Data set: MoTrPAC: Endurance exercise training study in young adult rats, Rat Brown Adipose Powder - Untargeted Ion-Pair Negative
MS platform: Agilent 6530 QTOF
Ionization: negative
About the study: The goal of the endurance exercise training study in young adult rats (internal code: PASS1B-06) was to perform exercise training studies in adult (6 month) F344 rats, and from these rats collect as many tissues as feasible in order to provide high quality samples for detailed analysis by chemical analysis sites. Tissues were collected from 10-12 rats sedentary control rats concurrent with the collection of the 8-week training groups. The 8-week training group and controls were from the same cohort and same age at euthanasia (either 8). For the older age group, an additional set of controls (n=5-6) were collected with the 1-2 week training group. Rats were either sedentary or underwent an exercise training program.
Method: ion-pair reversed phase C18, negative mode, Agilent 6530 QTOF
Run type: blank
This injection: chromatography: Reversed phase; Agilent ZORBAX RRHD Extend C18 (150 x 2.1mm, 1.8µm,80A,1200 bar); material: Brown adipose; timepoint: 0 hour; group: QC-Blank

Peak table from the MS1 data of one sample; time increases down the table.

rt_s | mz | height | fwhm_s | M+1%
429 | 606.974 | 2.4e3 | 31 | -
429 | 448.998 | 2.3e3 | 48 | -
429 | 403.954 | 2.1e3 | 11 | -
429 | 683.941 | 2.0e3 | 18 | 69
429 | 497.910 | 1.5e3 | 17 | -
430 | 119.948 | 3.5e3 | 44 | -
430 | 133.924 | 2.3e3 | 47 | -
430 | 586.938 | 2.0e3 | 37 | -
430 | 468.966 | 1.8e3 | 11 | -
430 | 450.923 | 1.6e3 | 20 | -
431 | 564.974 | 2.5e3 | 28 | -
431 | 467.003 | 2.3e3 | 6 | -
431 | 492.942 | 2.3e3 | 40 | -
431 | 526.958 | 1.9e3 | 25 | -
431 | 276.941 | 1.8e3 | 9 | -
432 | 618.922 | 2.6e3 | 45 | -
432 | 560.956 | 2.1e3 | 13 | -
432 | 585.937 | 1.7e3 | 8 | -
432 | 612.912 | 1.7e3 | 16 | -
432 | 302.992 | 1.7e3 | 7 | -
432 | 445.165 | 1.6e3 | 31 | -
432 | 579.909 | 1.6e3 | 39 | -
432 | 218.981 | 1.5e3 | 21 | -
433 | 443.948 | 3.4e3 | 45 | -
433 | 438.971 | 2.8e3 | 6 | -
433 | 550.950 | 1.9e3 | 7 | -
433 | 634.916 | 1.8e3 | 11 | -
433 | 523.971 | 1.7e3 | 19 | -
433 | 632.894 | 1.5e3 | 7 | -
434 | 436.948 | 3.4e3 | 44 | -
434 | 716.923 | 1.8e3 | 20 | -
435 | 506.004 | 4.1e3 | 53 | -
435 | 557.973 | 2.1e3 | 61 | -
435 | 578.928 | 1.9e3 | 20 | -
435 | 446.913 | 1.6e3 | 25 | -
435 | 158.892 | 1.5e3 | 13 | -
435 | 637.903 | 1.5e3 | 9 | -
436 | 358.967 | 3.7e3 | 19 | -
436 | 640.951 | 3.6e3 | 44 | -
436 | 458.965 | 2.6e3 | 28 | -
436 | 646.970 | 1.7e3 | 8 | -
436 | 435.957 | 1.7e3 | 11 | -
436 | 716.931 | 1.6e3 | 9 | -
436 | 676.928 | 1.5e3 | 18 | -
437 | 519.935 | 3.6e3 | 58 | -
437 | 321.951 | 2.4e3 | 39 | -
437 | 460.913 | 1.8e3 | 23 | -
437 | 230.870 | 1.5e3 | 22 | -
438 | 686.975 | 2.1e3 | 44 | -
438 | 356.965 | 2.0e3 | 12 | -
438 | 432.957 | 2.0e3 | 14 | -
438 | 656.956 | 1.9e3 | 26 | -
438 | 610.918 | 1.7e3 | 53 | -
438 | 508.979 | 1.7e3 | 27 | -
438 | 528.922 | 1.6e3 | 14 | -
438 | 493.962 | 1.6e3 | 11 | -
439 | 501.959 | 4.3e3 | 59 | -
439 | 607.949 | 2.4e3 | 39 | -
439 | 599.960 | 1.7e3 | 14 | -
439 | 512.931 | 1.7e3 | 16 | -
439 | 502.897 | 1.5e3 | 8 | -
440 | 419.956 | 3.2e3 | 59 | -
440 | 437.931 | 2.9e3 | 53 | -
440 | 377.968 | 2.1e3 | 65 | -
440 | 467.023 | 2.0e3 | 14 | -
440 | 641.950 | 1.8e3 | 14 | -
440 | 706.946 | 1.8e3 | 28 | -
440 | 740.934 | 1.7e3 | 15 | -
441 | 477.946 | 2.7e3 | 41 | -
441 | 386.962 | 2.3e3 | 12 | -
441 | 225.996 | 2.2e3 | 24 | -
441 | 532.922 | 2.1e3 | 19 | -
441 | 446.920 | 1.7e3 | 11 | -
441 | 293.176 | 1.5e3 | 20 | -
441 | 240.928 | 1.5e3 | 5 | -
442 | 173.014 | 4.0e3 | 40 | -
442 | 428.947 | 3.2e3 | 41 | -
442 | 370.935 | 2.7e3 | 35 | -
442 | 385.960 | 2.2e3 | 38 | -
443 | 416.935 | 1.8e3 | 16 | -
443 | 356.969 | 1.7e3 | 7 | -
444 | 538.998 | 4.3e3 | 70 | -
444 | 534.925 | 2.8e3 | 33 | -
444 | 543.945 | 2.7e3 | 56 | -
444 | 403.954 | 2.2e3 | 25 | -
444 | 594.931 | 2.2e3 | 42 | -
444 | 549.010 | 2.2e3 | 11 | -
444 | 431.989 | 2.1e3 | 56 | -
444 | 546.919 | 1.6e3 | 15 | -
444 | 537.905 | 1.6e3 | 37 | -
444 | 502.953 | 1.6e3 | 13 | -
445 | 442.971 | 3.8e3 | 38 | -
445 | 212.947 | 2.6e3 | 25 | -
445 | 513.992 | 2.4e3 | 58 | -
445 | 456.935 | 2.4e3 | 43 | -
445 | 261.967 | 2.3e3 | 55 | -
445 | 337.954 | 2.2e3 | 58 | -
445 | 627.016 | 2.1e3 | 24 | -
445 | 219.005 | 1.7e3 | 56 | -
445 | 284.993 | 1.5e3 | 40 | -
445 | 231.020 | 1.5e3 | 7 | -
446 | 669.006 | 3.3e3 | 83 | -
446 | 559.949 | 2.4e3 | 58 | -
446 | 485.960 | 2.3e3 | 60 | -
446 | 500.974 | 2.1e3 | 18 | -
446 | 201.026 | 1.9e3 | 57 | -
446 | 762.962 | 1.8e3 | 31 | -
446 | 373.011 | 1.8e3 | 40 | -
446 | 514.956 | 1.8e3 | 14 | -
446 | 619.916 | 1.8e3 | 24 | -
446 | 212.925 | 1.7e3 | 20 | -
447 | 583.961 | 3.0e3 | 59 | -
447 | 239.947 | 3.0e3 | 59 | -
447 | 716.932 | 2.4e3 | 21 | -
447 | 621.000 | 2.2e3 | 47 | -
447 | 438.958 | 1.8e3 | 7 | -
447 | 683.940 | 1.6e3 | 29 | -
447 | 322.967 | 1.5e3 | 28 | -
448 | 558.960 | 3.9e3 | 43 | -
448 | 472.003 | 3.0e3 | 58 | -
448 | 638.970 | 2.7e3 | 85 | -
448 | 532.926 | 2.0e3 | 27 | -
448 | 412.935 | 1.9e3 | 13 | -
448 | 388.908 | 1.9e3 | 25 | -
448 | 541.973 | 1.8e3 | 11 | -
448 | 552.933 | 1.8e3 | 7 | -
448 | 521.930 | 1.8e3 | 24 | -
448 | 441.963 | 1.7e3 | 11 | -
448 | 360.969 | 1.7e3 | 25 | -
448 | 536.926 | 1.7e3 | 9 | -
448 | 629.995 | 1.6e3 | 31 | -
449 | 549.965 | 3.2e3 | 53 | -
449 | 565.962 | 2.4e3 | 55 | -
449 | 625.948 | 2.2e3 | 62 | -
449 | 402.975 | 2.1e3 | 20 | -
449 | 646.971 | 1.9e3 | 11 | -
449 | 724.943 | 1.7e3 | 35 | -
449 | 403.961 | 1.7e3 | 14 | -
449 | 263.014 | 1.7e3 | 36 | -
449 | 384.927 | 1.6e3 | 18 | -
449 | 356.965 | 1.6e3 | 23 | -
450 | 565.968 | 3.1e3 | 14 | -
450 | 658.941 | 2.8e3 | 22 | -
450 | 345.016 | 2.6e3 | 27 | -
450 | 560.951 | 2.0e3 | 28 | -
450 | 624.948 | 1.9e3 | 9 | -
450 | 486.933 | 1.8e3 | 10 | -
450 | 490.156 | 1.6e3 | 12 | -
450 | 740.935 | 1.5e3 | 16 | -
451 | 382.996 | 2.4e3 | 8 | -
451 | 338.999 | 1.8e3 | 23 | -
451 | 764.943 | 1.8e3 | 45 | -
451 | 563.989 | 1.7e3 | 8 | -
451 | 446.915 | 1.6e3 | 8 | -
451 | 495.924 | 1.6e3 | 17 | -
451 | 542.958 | 1.5e3 | 9 | -
452 | 525.950 | 3.1e3 | 59 | -
452 | 631.966 | 2.5e3 | 55 | -
452 | 547.990 | 2.2e3 | 50 | -
452 | 602.952 | 2.1e3 | 18 | -
452 | 634.929 | 1.9e3 | 26 | -
452 | 410.987 | 1.6e3 | 32 | -
452 | 523.967 | 1.6e3 | 17 | -
453 | 592.946 | 2.9e3 | 51 | -
453 | 349.987 | 2.2e3 | 44 | -
453 | 557.126 | 2.1e3 | 19 | -
453 | 460.918 | 1.9e3 | 16 | -
453 | 642.951 | 1.8e3 | 14 | -
453 | 192.962 | 1.7e3 | 12 | -
453 | 542.192 | 1.7e3 | 17 | -
453 | 636.148 | 1.5e3 | 16 | -
454 | 472.147 | 3.7e3 | 21 | -
454 | 215.186 | 3.2e3 | 21 | -
454 | 475.123 | 3.0e3 | 23 | -
454 | 142.021 | 2.5e3 | 48 | -
454 | 474.144 | 2.0e3 | 20 | -
454 | 435.951 | 1.9e3 | 20 | -
454 | 391.148 | 1.9e3 | 19 | -
454 | 786.979 | 1.8e3 | 45 | -
454 | 439.924 | 1.5e3 | 34 | -
455 | 307.998 | 2.2e3 | 56 | -
455 | 459.970 | 1.9e3 | 42 | -
455 | 375.995 | 1.9e3 | 59 | -
455 | 395.945 | 1.8e3 | 46 | -
455 | 660.168 | 1.8e3 | 18 | -
455 | 393.127 | 1.7e3 | 12 | -
455 | 650.942 | 1.6e3 | 32 | -
455 | 445.166 | 1.6e3 | 9 | -
455 | 354.945 | 1.5e3 | 25 | -
455 | 202.906 | 1.5e3 | 16 | -
455 | 441.029 | 1.5e3 | 10 | -
456 | 359.030 | 2.3e3 | 40 | -
456 | 539.152 | 2.3e3 | 21 | -
456 | 496.162 | 2.3e3 | 18 | -
456 | 421.202 | 1.9e3 | 56 | -
456 | 762.966 | 1.8e3 | 19 | -
457 | 564.983 | 2.8e3 | 13 | -
457 | 642.943 | 2.3e3 | 28 | -
457 | 455.177 | 2.1e3 | 18 | -
458 | 589.978 | 3.8e3 | 61 | -
